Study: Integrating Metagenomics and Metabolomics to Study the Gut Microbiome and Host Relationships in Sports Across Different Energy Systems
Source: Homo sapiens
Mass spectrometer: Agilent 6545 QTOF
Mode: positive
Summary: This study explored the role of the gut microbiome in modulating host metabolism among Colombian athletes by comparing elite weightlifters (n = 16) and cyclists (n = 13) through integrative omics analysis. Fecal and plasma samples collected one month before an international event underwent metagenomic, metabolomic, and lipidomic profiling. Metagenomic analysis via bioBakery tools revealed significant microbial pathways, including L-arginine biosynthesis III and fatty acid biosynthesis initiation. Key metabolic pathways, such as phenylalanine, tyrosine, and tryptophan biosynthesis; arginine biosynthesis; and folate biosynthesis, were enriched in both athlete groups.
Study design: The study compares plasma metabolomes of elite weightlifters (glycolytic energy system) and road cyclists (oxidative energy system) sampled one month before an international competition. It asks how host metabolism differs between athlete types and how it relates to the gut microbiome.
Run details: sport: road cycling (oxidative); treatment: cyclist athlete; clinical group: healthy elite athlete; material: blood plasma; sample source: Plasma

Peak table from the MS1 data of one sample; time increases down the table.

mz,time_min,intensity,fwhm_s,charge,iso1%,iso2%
119.061,3.93,1.2e3,6,-,-,-
212.118,3.95,3.8e3,5,-,-,-
102.947,3.95,1.4e3,47,-,-,-
211.144,4.01,5.9e3,3,1,19,-
130.065,4.06,1.5e3,7,-,-,-
319.165,4.08,3.9e3,4,-,-,-
959.965,4.09,1.4e3,39,-,-,-
117.936,4.11,1.8e3,6,-,-,-
476.307,4.13,5.1e3,4,1,21,-
459.280,4.13,1.6e3,6,-,-,-
85.945,4.14,2.1e3,6,-,-,-
77.039,4.14,1.4e3,21,-,-,-
120.081,4.16,1.5e3,5,-,-,-
202.106,4.19,1.2e3,5,-,-,-
699.407,4.21,3.3e3,7,1,36,-
67.998,4.28,1.9e3,7,-,-,-
119.089,4.28,1.5e3,7,-,-,-
520.334,4.32,6.1e3,4,-,-,-
416.250,4.32,1.4e3,4,-,-,-
206.917,4.37,1.2e3,31,-,-,-
260.186,4.46,6.9e3,4,-,-,-
353.266,4.46,1.2e3,7,-,-,-
120.081,4.47,1.4e3,9,-,-,-
564.359,4.49,6.8e3,4,-,-,-
109.101,4.51,5.4e3,4,-,-,-
133.064,4.51,2.2e3,6,-,-,-
311.128,4.52,2.7e3,4,-,-,-
148.076,4.52,1.7e3,3,-,-,-
146.060,4.52,1.4e3,5,-,-,-
118.065,4.61,1.6e3,5,-,-,-
130.065,4.62,7.1e3,4,-,-,-
608.386,4.65,2.8e3,4,-,-,-
102.013,4.65,1.2e3,10,-,-,-
566.429,4.67,6.5e3,5,1,55,-
193.087,4.70,1.7e3,5,-,-,-
304.212,4.72,2.7e3,4,-,-,-
179.070,4.72,1.4e3,3,-,-,-
504.301,4.75,1.7e3,4,-,-,-
151.024,4.80,2.0e3,4,-,-,-
149.045,4.80,1.7e3,4,-,-,-
73.938,4.89,1.3e3,14,-,-,-
548.328,4.94,3.8e3,4,-,-,-
679.511,5.00,5.5e3,4,-,-,-
103.054,5.00,1.8e3,5,-,-,-
114.091,5.00,1.5e3,7,-,-,-
243.006,5.08,1.6e3,6,-,-,-
194.118,5.10,4.8e3,264,1,21,-
592.355,5.10,4.0e3,4,-,-,-
444.244,5.13,1.8e3,6,-,-,-
222.112,5.17,1.4e3,15,-,-,-
251.200,5.18,1.9e3,4,-,-,-
326.233,5.20,2.9e3,4,-,-,-
636.381,5.25,3.6e3,3,-,-,-
792.595,5.25,1.4e3,4,-,-,-
100.956,5.27,1.4e3,10,-,-,-
103.055,5.28,1.7e3,5,-,-,-
73.937,5.28,1.3e3,5,-,-,-
127.016,5.31,1.2e3,6,-,-,-
488.270,5.33,4.0e3,4,-,-,-
201.138,5.36,1.2e3,5,-,-,-
99.958,5.38,1.4e3,83,-,-,-
251.201,5.40,5.5e3,4,-,-,-
308.222,5.40,3.9e3,4,-,-,-
384.236,5.40,1.8e3,4,1,38,-
233.190,5.40,1.2e3,4,-,-,-
532.297,5.51,6.0e3,4,1,31,-
75.974,5.51,1.4e3,14,-,-,-
300.147,5.53,5.2e3,4,-,-,-
285.123,5.53,5.1e3,4,-,-,-
584.263,5.53,4.4e3,4,-,-,-
286.130,5.53,3.4e3,4,-,-,-
568.244,5.53,2.6e3,4,-,-,-
227.119,5.53,2.3e3,3,-,-,-
583.255,5.53,1.9e3,4,-,-,-
287.138,5.53,1.6e3,4,-,-,-
326.233,5.55,1.7e3,3,-,-,-
77.039,5.55,1.5e3,21,-,-,-
286.201,5.58,6.0e3,5,-,-,-
326.234,5.61,1.7e3,4,-,-,-
77.941,5.63,1.4e3,11,-,-,-
576.322,5.68,7.3e3,4,1,36,-
121.072,5.68,1.4e3,146,-,-,-
206.917,5.71,1.4e3,7,-,-,-
97.953,5.73,1.6e3,13,-,-,-
303.196,5.74,5.8e3,4,-,-,-
497.237,5.74,1.4e3,5,-,-,-
60.996,5.74,1.2e3,6,-,-,-
330.227,5.79,1.5e3,7,-,-,-
620.349,5.83,5.7e3,4,1,37,-
225.132,5.86,1.4e3,22,-,-,-
222.112,5.89,1.6e3,12,-,-,-
112.099,5.91,1.2e3,19,-,-,-
99.958,5.93,1.5e3,52,-,-,-
310.202,5.96,4.2e3,5,1,27,-
664.376,5.96,2.9e3,4,1,32,-
133.065,5.97,1.2e3,7,-,-,-
105.070,5.99,1.7e3,8,-,-,-
416.352,6.01,3.6e3,3,-,-,-
300.217,6.02,3.2e3,4,-,-,-
55.935,6.04,3.0e3,5,-,-,-
97.953,6.07,1.8e3,7,-,-,-
122.054,6.09,1.6e3,21,-,-,-
89.940,6.12,2.4e3,12,-,-,-
130.065,6.21,6.9e3,6,-,-,-
251.201,6.24,1.3e3,3,-,-,-
121.065,6.30,5.3e3,4,-,-,-
327.197,6.30,4.2e3,5,-,-,-
309.186,6.30,1.5e3,4,-,-,-
255.212,6.34,1.5e3,7,-,-,-
361.201,6.35,6.3e3,3,-,-,-
332.243,6.35,4.9e3,3,-,-,-
300.218,6.39,1.6e3,6,-,-,-
310.202,6.40,3.2e3,4,-,-,-
332.244,6.45,1.8e3,4,-,-,-
122.054,6.49,1.4e3,16,-,-,-
116.973,6.49,1.2e3,20,-,-,-
119.088,6.52,1.7e3,8,-,-,-
223.170,6.54,1.3e3,4,-,-,-
139.075,6.54,1.3e3,6,-,-,-
312.217,6.57,2.1e3,6,-,-,-
156.974,6.60,1.3e3,12,-,-,-
302.233,6.67,4.8e3,4,1,23,-
221.191,6.68,3.5e3,8,1,18,-
102.013,6.70,1.4e3,23,-,-,-
107.085,6.72,1.2e3,7,-,-,-
299.109,6.82,1.8e3,8,-,-,-
157.049,6.83,2.8e3,5,-,-,-
105.070,6.88,1.7e3,5,-,-,-
122.054,6.97,1.5e3,6,-,-,-
253.196,6.98,4.8e3,4,-,-,-
464.120,6.98,2.4e3,3,-,-,-
209.154,6.98,1.4e3,9,-,-,-
505.147,6.98,1.4e3,3,-,-,-
67.998,7.00,1.9e3,9,-,-,-
88.952,7.00,1.3e3,12,-,-,-
79.006,7.05,1.2e3,61,-,-,-
195.121,7.06,1.2e3,19,-,-,-
109.101,7.08,2.1e3,9,-,-,-
70.942,7.10,2.1e3,15,-,-,-
102.947,7.11,1.7e3,14,-,-,-
198.186,7.18,4.6e3,4,-,-,-
226.180,7.18,4.4e3,4,1,27,-
151.076,7.18,2.7e3,4,-,-,-
180.175,7.18,1.4e3,4,-,-,-
294.168,7.25,2.4e3,3,-,-,-
116.975,7.26,1.3e3,9,-,-,-
283.243,7.28,2.7e3,4,-,-,-
347.222,7.28,2.2e3,4,-,-,-
118.096,7.28,1.3e3,20,-,-,-
207.175,7.31,2.8e3,6,-,-,-
105.034,7.33,1.4e3,5,-,-,-
219.175,7.33,1.3e3,5,-,-,-
221.191,7.33,1.2e3,7,-,-,-
165.055,7.34,1.2e3,6,-,-,-
358.260,7.36,4.0e3,7,1,22,-
160.060,7.39,1.4e3,9,-,-,-
116.972,7.39,1.4e3,13,-,-,-
777.692,7.41,3.5e3,4,-,-,-
99.959,7.41,1.3e3,124,-,-,-
246.153,7.43,2.8e3,8,-,-,-
507.161,7.44,1.4e3,3,-,-,-
592.370,7.46,2.8e3,4,-,-,-
255.210,7.46,1.8e3,6,-,-,-
84.937,7.46,1.3e3,26,-,-,-
76.943,7.48,1.2e3,5,-,-,-
805.061,7.51,5.8e3,9,-,-,-
1072.742,7.51,3.5e3,9,-,-,-
715.610,7.51,2.6e3,9,-,-,-
715.498,7.51,2.4e3,10,3,83,-
804.557,7.51,1.4e3,10,-,-,-
181.086,7.53,6.0e3,4,-,-,-
664.063,7.53,5.1e3,8,-,-,-
804.686,7.53,2.5e3,9,2,141,-
1072.573,7.53,1.6e3,7,3,200,-
716.057,7.53,1.5e3,6,-,-,-
805.560,7.53,1.4e3,6,-,-,-
512.267,7.53,1.3e3,5,1,43,-
830.199,7.54,7.0e3,8,-,-,-
737.400,7.54,6.9e3,8,3,190,-
919.781,7.54,6.4e3,9,-,-,-
947.797,7.54,6.4e3,9,1,50,-
830.326,7.54,6.0e3,7,-,-,-
919.924,7.54,5.9e3,11,-,-,-
663.964,7.54,4.6e3,10,-,-,-
664.164,7.54,4.3e3,7,-,-,-
804.936,7.54,4.0e3,13,-,-,-
804.810,7.54,3.8e3,11,2,85,-
920.069,7.54,3.6e3,10,-,-,-
829.322,7.54,2.9e3,12,-,-,-
663.862,7.54,2.9e3,11,2,58,-
829.877,7.54,2.7e3,10,-,-,-
1073.076,7.54,2.6e3,10,-,-,-
829.754,7.54,2.6e3,9,2,50,-
737.784,7.54,2.4e3,9,2,102,-
947.650,7.54,2.3e3,9,-,-,-
737.805,7.54,1.7e3,11,-,-,-
1073.414,7.54,1.7e3,10,-,-,-
715.391,7.54,1.5e3,9,-,-,-
603.877,7.54,1.4e3,7,-,-,-
715.947,7.54,1.3e3,12,-,-,-
948.583,7.54,1.2e3,4,2,108,-
919.637,7.56,3.8e3,10,1,30,-
920.211,7.56,3.4e3,9,-,-,-
257.227,7.56,3.0e3,4,-,-,-
919.497,7.56,2.8e3,9,1,50,-
664.265,7.56,2.8e3,6,-,-,-
830.129,7.56,1.6e3,8,-,-,-
948.433,7.56,1.6e3,11,2,129,-
616.369,7.56,1.5e3,3,-,-,-
948.654,7.58,5.4e3,10,-,-,-
737.292,7.58,2.6e3,6,-,-,-
830.157,7.58,1.4e3,11,-,-,-
299.139,7.59,6.1e3,4,-,-,-
568.245,7.59,5.4e3,4,1,51,-
285.124,7.59,3.6e3,4,-,-,-
584.262,7.59,3.4e3,4,-,-,-
607.253,7.59,2.6e3,5,-,-,-
715.725,7.59,2.6e3,10,-,-,-
638.181,7.59,2.4e3,4,-,-,-
286.129,7.59,2.3e3,4,-,-,-
583.254,7.59,2.1e3,4,-,-,-
920.356,7.59,1.8e3,7,-,-,-
637.175,7.59,1.6e3,5,-,-,-
1072.588,7.59,1.5e3,4,-,-,-
219.174,7.61,2.1e3,3,-,-,-
93.984,7.61,2.0e3,4,-,-,-
77.039,7.61,1.7e3,5,-,-,-
603.787,7.63,1.3e3,9,-,-,-
251.128,7.64,2.0e3,5,-,-,-
209.118,7.66,4.5e3,4,-,-,-
1047.722,7.66,1.3e3,8,-,-,-
1080.074,7.69,1.2e3,6,-,-,-
805.305,7.74,1.5e3,6,-,-,-
715.726,7.76,1.4e3,7,-,-,-
105.070,7.77,1.7e3,14,-,-,-
830.206,7.77,1.7e3,6,-,-,-
948.647,7.77,1.3e3,5,-,-,-
177.128,7.79,5.1e3,4,1,12,-
328.248,7.79,5.1e3,6,1,20,-
75.973,7.79,1.3e3,5,-,-,-
585.271,7.81,8.4e3,5,1,39,8
149.023,7.81,3.8e3,5,-,-,-
106.942,7.82,1.7e3,16,-,-,-
160.061,7.84,1.3e3,9,-,-,-
198.185,7.86,6.4e3,5,-,-,-
948.654,7.86,1.5e3,18,-,-,-
275.200,7.87,5.9e3,5,-,-,-
233.190,7.87,4.7e3,4,-,-,-
87.924,7.87,1.7e3,21,-,-,-
117.935,7.87,1.4e3,13,-,-,-
84.937,7.89,1.2e3,7,-,-,-
249.221,7.91,1.7e3,18,-,-,-
89.940,7.94,1.7e3,6,-,-,-
805.062,7.94,1.5e3,8,-,-,-
947.795,7.96,1.3e3,21,-,-,-
512.335,7.97,2.5e3,9,-,-,-
149.059,7.97,1.5e3,10,-,-,-
108.914,7.97,1.2e3,13,-,-,-
243.006,7.97,1.1e3,27,-,-,-
107.049,7.99,7.2e3,5,-,-,-
334.123,7.99,3.5e3,4,-,-,-
318.079,7.99,2.9e3,4,-,-,-
295.063,7.99,2.3e3,4,-,-,-
147.081,7.99,1.8e3,6,-,-,-
107.086,7.99,1.4e3,16,-,-,-
163.112,7.99,1.3e3,6,-,-,-
255.045,7.99,1.3e3,4,-,-,-
109.101,8.00,3.0e3,15,-,-,-
71.940,8.00,2.9e3,4,-,-,-
331.191,8.00,2.7e3,3,-,-,-
223.133,8.02,5.7e3,5,-,-,-
95.086,8.02,2.4e3,13,-,-,-
121.072,8.05,1.4e3,69,-,-,-
193.159,8.07,1.5e3,11,-,-,-
175.148,8.07,1.4e3,7,-,-,-
119.086,8.09,1.4e3,15,-,-,-
228.196,8.09,1.4e3,13,-,-,-
250.178,8.10,4.0e3,13,-,-,-
617.258,8.12,2.0e3,6,-,-,-
340.248,8.12,1.9e3,4,-,-,-
211.170,8.12,1.6e3,7,-,-,-
737.729,8.12,1.6e3,8,-,-,-
948.073,8.14,2.6e3,13,-,-,-
195.101,8.15,1.2e3,4,-,-,-
279.093,8.17,8.1e3,4,-,-,-
223.063,8.17,2.6e3,6,-,-,-
225.043,8.19,2.9e3,6,-,-,-
512.373,8.19,1.6e3,6,1,30,-
829.948,8.19,1.4e3,10,-,-,-
209.012,8.19,1.2e3,10,-,-,-
76.943,8.19,1.1e3,30,-,-,-
262.217,8.20,2.6e3,3,-,-,-
77.039,8.22,4.4e3,6,-,-,-
158.027,8.22,1.6e3,5,-,-,-
599.286,8.22,1.4e3,4,-,-,-
534.317,8.24,1.2e3,6,-,-,-
330.266,8.25,1.8e3,4,-,-,-
991.607,8.25,1.5e3,4,-,-,-
948.083,8.25,1.1e3,15,-,-,-
225.195,8.27,3.6e3,5,-,-,-
718.278,8.29,1.2e3,6,-,-,-
991.497,8.30,1.5e3,6,-,-,-
289.217,8.32,3.8e3,4,-,-,-
536.336,8.32,1.2e3,5,-,-,-
416.317,8.33,2.5e3,5,1,39,-
288.290,8.33,2.0e3,8,-,-,-
448.305,8.33,1.2e3,5,-,-,-
1026.513,8.35,1.8e3,5,-,-,-
599.250,8.35,1.4e3,4,-,-,-
830.074,8.35,1.3e3,18,-,-,-
1026.640,8.37,2.4e3,6,-,-,-
1026.272,8.37,1.2e3,8,-,-,-
249.221,8.42,3.5e3,9,-,-,-
305.047,8.43,2.7e3,5,-,-,-
321.093,8.43,2.4e3,3,-,-,-
149.059,8.43,1.8e3,7,-,-,-
273.109,8.43,1.7e3,7,-,-,-
233.117,8.45,2.6e3,5,-,-,-
149.061,8.45,1.4e3,9,-,-,-
250.225,8.45,1.2e3,12,-,-,-
285.291,8.50,2.1e3,5,-,-,-
112.100,8.50,1.4e3,8,-,-,-
102.056,8.50,1.3e3,15,-,-,-
948.373,8.50,1.1e3,13,-,-,-
948.225,8.52,1.2e3,8,-,-,-
342.265,8.53,4.9e3,5,1,29,-
365.278,8.53,4.0e3,4,-,-,-
981.618,8.53,2.3e3,11,3,113,-
121.101,8.53,1.2e3,16,-,-,-
288.322,8.55,7.4e3,10,-,-,-
981.726,8.55,2.6e3,8,-,-,-
981.836,8.55,2.3e3,6,-,-,-
1079.433,8.55,1.7e3,9,-,-,-
1079.554,8.55,1.5e3,5,-,-,-
1079.300,8.57,1.4e3,5,-,-,-
102.013,8.57,1.2e3,14,-,-,-
887.652,8.58,2.5e3,8,-,-,-
982.058,8.58,2.0e3,18,-,-,-
887.746,8.58,2.0e3,9,-,-,-
583.255,8.60,8.4e3,4,-,-,-
972.053,8.60,6.1e3,8,-,-,-
985.833,8.60,5.9e3,8,3,155,-
971.827,8.60,5.5e3,7,-,-,-
972.162,8.60,4.7e3,8,-,-,-
887.450,8.60,2.0e3,8,2,84,-
874.748,8.60,1.7e3,12,-,-,-
981.506,8.60,1.6e3,8,-,-,-
968.393,8.60,1.6e3,15,-,-,-
972.497,8.60,1.5e3,17,-,-,-
981.387,8.60,1.5e3,12,-,-,-
988.724,8.60,1.4e3,7,-,-,-
985.947,8.62,8.3e3,7,3,113,-
986.390,8.62,8.3e3,8,-,-,-
1093.492,8.62,2.3e3,9,-,-,-
887.553,8.62,2.2e3,6,-,-,-
1093.243,8.62,2.2e3,5,-,-,-
982.276,8.62,2.0e3,10,3,117,-
982.164,8.62,1.9e3,13,3,192,-
977.942,8.62,1.5e3,9,-,-,-
984.497,8.62,1.4e3,8,-,-,-
983.940,8.62,1.4e3,10,-,-,-
874.844,8.62,1.4e3,8,-,-,-
977.829,8.62,1.2e3,5,-,-,-
1092.928,8.63,8.4e3,8,2,183,-
1092.798,8.63,5.3e3,12,1,106,-
881.653,8.63,3.9e3,6,1,25,-
971.607,8.63,3.5e3,10,3,184,-
979.278,8.63,2.7e3,6,-,-,-
1088.799,8.63,2.5e3,10,2,157,-
887.245,8.63,2.1e3,5,-,-,-
1080.796,8.63,2.1e3,9,-,-,-
984.053,8.63,2.0e3,7,3,107,-
882.107,8.63,2.0e3,8,-,-,-
1089.562,8.63,2.0e3,13,-,-,-
1096.175,8.63,2.0e3,11,-,-,-
1014.523,8.63,1.9e3,7,-,-,-
887.349,8.63,1.8e3,9,-,-,-
1080.558,8.63,1.6e3,8,-,-,-
1093.616,8.63,1.6e3,11,-,-,-
1080.430,8.63,1.5e3,9,2,150,-
1083.801,8.63,1.5e3,10,-,-,-
982.713,8.63,1.4e3,6,-,-,-
985.380,8.63,1.2e3,10,-,-,-
881.753,8.65,7.1e3,7,2,75,-
869.047,8.65,5.3e3,9,-,-,-
290.269,8.65,4.6e3,3,-,-,-
585.271,8.65,4.4e3,5,-,-,-
985.717,8.65,4.0e3,8,3,228,-
868.945,8.65,3.9e3,9,2,81,-
1092.672,8.65,3.8e3,8,-,-,-
965.991,8.65,3.7e3,8,-,-,-
416.214,8.65,3.6e3,8,1,23,-
471.271,8.65,3.6e3,4,-,-,-
971.488,8.65,3.4e3,9,2,59,-
702.344,8.65,2.5e3,10,-,-,-
1050.157,8.65,2.4e3,9,-,-,-
985.607,8.65,2.4e3,6,-,-,-
1000.514,8.65,2.2e3,6,-,-,-
1083.681,8.65,2.1e3,6,2,85,-
1080.683,8.65,1.9e3,9,-,-,-
